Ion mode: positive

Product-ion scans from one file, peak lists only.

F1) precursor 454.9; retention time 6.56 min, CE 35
productMz 242.9 | abundance 14
productMz 260.6 | abundance 4
productMz 269.9 | abundance 100
productMz 287.8 | abundance 15
productMz 327.0 | abundance 7
productMz 386.7 | abundance 4
productMz 436.8 | abundance 5
productMz 445.7 | abundance 6
productMz 454.8 | abundance 6

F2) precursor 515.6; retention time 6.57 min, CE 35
productMz 158.0 | abundance 5
productMz 175.1 | abundance 32
productMz 242.1 | abundance 24
productMz 257.0 | abundance 44
productMz 271.2 | abundance 14
productMz 274.1 | abundance 8
productMz 278.2 | abundance 5
productMz 341.1 | abundance 17
productMz 367.1 | abundance 7
productMz 368.2 | abundance 6
productMz 369.7 | abundance 10
productMz 382.3 | abundance 5
productMz 385.1 | abundance 8
productMz 387.3 | abundance 16
productMz 387.9 | abundance 27
productMz 496.6 | abundance 5
productMz 497.3 | abundance 31
productMz 498.4 | abundance 100

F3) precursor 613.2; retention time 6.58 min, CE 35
productMz 307.0 | abundance 35
productMz 355.0 | abundance 24
productMz 356.1 | abundance 31
productMz 357.0 | abundance 37
productMz 358.2 | abundance 47
productMz 427.9 | abundance 57
productMz 463.0 | abundance 24
productMz 485.2 | abundance 82
productMz 486.0 | abundance 37
productMz 538.8 | abundance 28
productMz 544.4 | abundance 26
productMz 545.5 | abundance 25
productMz 551.5 | abundance 65
productMz 569.0 | abundance 22
productMz 595.0 | abundance 57
productMz 595.9 | abundance 66
productMz 603.8 | abundance 100
productMz 604.5 | abundance 79

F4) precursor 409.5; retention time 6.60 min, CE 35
productMz 129.0 | abundance 4
productMz 147.0 | abundance 7
productMz 276.1 | abundance 5
productMz 280.9 | abundance 4
productMz 294.2 | abundance 100
productMz 318.9 | abundance 6
productMz 346.0 | abundance 6
productMz 351.9 | abundance 15
productMz 365.0 | abundance 4
productMz 368.0 | abundance 4
productMz 391.3 | abundance 13
productMz 392.1 | abundance 16
productMz 400.0 | abundance 7

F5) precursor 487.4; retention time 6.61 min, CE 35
productMz 360.0 | abundance 41
productMz 360.9 | abundance 57
productMz 373.1 | abundance 46
productMz 376.5 | abundance 31
productMz 412.2 | abundance 26
productMz 413.0 | abundance 28
productMz 413.9 | abundance 26
productMz 419.0 | abundance 26
productMz 426.9 | abundance 37
productMz 432.0 | abundance 35
productMz 443.0 | abundance 32
productMz 444.0 | abundance 27
productMz 469.0 | abundance 100
productMz 469.9 | abundance 63
productMz 472.2 | abundance 29
productMz 476.3 | abundance 25
productMz 477.8 | abundance 51
productMz 487.6 | abundance 36

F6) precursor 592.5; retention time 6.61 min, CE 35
productMz 234.2 | abundance 15
productMz 321.1 | abundance 25
productMz 341.1 | abundance 10
productMz 355.2 | abundance 22
productMz 372.3 | abundance 9
productMz 373.3 | abundance 8
productMz 383.3 | abundance 6
productMz 390.3 | abundance 13
productMz 408.2 | abundance 62
productMz 410.2 | abundance 16
productMz 411.3 | abundance 6
productMz 418.2 | abundance 6
productMz 428.2 | abundance 26
productMz 446.2 | abundance 16
productMz 521.4 | abundance 9
productMz 574.4 | abundance 100
productMz 582.8 | abundance 8
productMz 583.6 | abundance 14

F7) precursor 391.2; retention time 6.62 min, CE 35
productMz 239.9 | abundance 56
productMz 258.0 | abundance 30
productMz 273.0 | abundance 83
productMz 290.9 | abundance 34
productMz 299.0 | abundance 72
productMz 300.8 | abundance 33
productMz 307.0 | abundance 58
productMz 317.0 | abundance 28
productMz 326.8 | abundance 100
productMz 334.9 | abundance 36
productMz 346.0 | abundance 60
productMz 362.8 | abundance 28
productMz 366.7 | abundance 57
productMz 372.7 | abundance 46
productMz 373.9 | abundance 29
productMz 381.1 | abundance 42
productMz 382.0 | abundance 53
productMz 390.9 | abundance 50

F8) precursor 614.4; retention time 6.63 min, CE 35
productMz 357.2 | abundance 10
productMz 428.8 | abundance 15
productMz 468.5 | abundance 6
productMz 486.4 | abundance 100
productMz 504.8 | abundance 9
productMz 539.5 | abundance 10
productMz 540.1 | abundance 7
productMz 543.5 | abundance 12
productMz 544.2 | abundance 18
productMz 551.2 | abundance 6
productMz 551.9 | abundance 14
productMz 554.0 | abundance 7
productMz 570.7 | abundance 9
productMz 595.7 | abundance 15
productMz 596.4 | abundance 21
productMz 597.1 | abundance 23
productMz 605.1 | abundance 33
productMz 606.0 | abundance 12

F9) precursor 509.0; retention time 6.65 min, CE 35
productMz 214.9 | abundance 38
productMz 296.8 | abundance 26
productMz 345.0 | abundance 90
productMz 358.9 | abundance 36
productMz 381.0 | abundance 73
productMz 398.7 | abundance 23
productMz 434.3 | abundance 23
productMz 434.9 | abundance 22
productMz 437.1 | abundance 28
productMz 440.8 | abundance 20
productMz 444.6 | abundance 68
productMz 449.0 | abundance 28
productMz 468.9 | abundance 23
productMz 490.2 | abundance 42
productMz 490.9 | abundance 49
productMz 499.4 | abundance 67
productMz 500.2 | abundance 100
productMz 508.7 | abundance 32

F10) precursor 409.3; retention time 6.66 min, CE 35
productMz 207.7 | abundance 7
productMz 281.0 | abundance 8
productMz 294.1 | abundance 100
productMz 317.0 | abundance 9
productMz 318.9 | abundance 14
productMz 344.9 | abundance 10
productMz 345.9 | abundance 17
productMz 349.1 | abundance 8
productMz 351.7 | abundance 58
productMz 365.0 | abundance 20
productMz 367.9 | abundance 10
productMz 381.0 | abundance 13
productMz 391.1 | abundance 19
productMz 392.1 | abundance 18
productMz 399.8 | abundance 13
productMz 400.7 | abundance 12
productMz 407.0 | abundance 9
productMz 409.5 | abundance 12

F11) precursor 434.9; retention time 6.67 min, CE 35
productMz 307.0 | abundance 100

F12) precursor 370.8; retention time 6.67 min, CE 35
productMz 241.0 | abundance 13
productMz 243.0 | abundance 100
productMz 243.9 | abundance 11
productMz 260.7 | abundance 25
productMz 268.9 | abundance 13
productMz 296.9 | abundance 13
productMz 307.1 | abundance 53
productMz 308.1 | abundance 11
productMz 311.1 | abundance 21
productMz 314.9 | abundance 21
productMz 327.1 | abundance 14
productMz 328.6 | abundance 21
productMz 342.8 | abundance 14
productMz 353.1 | abundance 18
productMz 354.0 | abundance 12
productMz 355.5 | abundance 11
productMz 361.1 | abundance 12
productMz 370.6 | abundance 22
